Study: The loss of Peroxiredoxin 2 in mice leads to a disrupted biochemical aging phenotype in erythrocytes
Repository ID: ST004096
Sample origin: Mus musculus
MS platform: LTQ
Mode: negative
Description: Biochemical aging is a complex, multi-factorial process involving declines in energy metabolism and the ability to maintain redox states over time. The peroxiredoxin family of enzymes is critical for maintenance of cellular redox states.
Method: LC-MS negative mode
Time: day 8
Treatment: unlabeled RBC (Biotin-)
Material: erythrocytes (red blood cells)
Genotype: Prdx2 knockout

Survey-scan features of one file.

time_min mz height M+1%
4.77 405.1 1.9e3 -
4.77 694.6 1.5e3 -
4.77 507.0 1.4e3 -
4.77 567.4 1.4e3 -
4.77 407.8 1.4e3 -
4.77 528.5 1.4e3 -
4.77 421.7 1.3e3 -
4.77 670.6 1.3e3 -
4.77 608.2 1.3e3 -
4.78 417.9 3.0e3 -
4.78 344.9 2.8e3 -
4.78 310.4 2.4e3 -
4.78 427.4 2.3e3 -
4.78 384.7 1.9e3 -
4.78 399.5 1.9e3 -
4.78 438.1 1.7e3 -
4.78 489.5 1.6e3 -
4.78 473.1 1.5e3 -
4.79 355.6 2.4e3 -
4.79 398.5 2.1e3 -
4.79 469.1 1.8e3 -
4.79 475.7 1.8e3 -
4.79 258.5 1.7e3 -
4.79 459.6 1.7e3 -
4.79 575.8 1.7e3 -
4.79 448.4 1.6e3 -
4.79 686.3 1.5e3 -
4.79 382.5 1.5e3 -
4.79 431.5 1.4e3 -
4.79 236.4 1.3e3 -
4.79 309.3 3.0e3 -
4.79 376.6 2.8e3 -
4.79 513.4 2.1e3 -
4.79 591.2 1.8e3 -
4.79 487.1 1.7e3 -
4.79 353.7 1.6e3 -
4.79 627.2 1.6e3 -
4.79 246.0 1.6e3 -
4.79 525.4 1.5e3 -
4.79 482.6 1.4e3 -
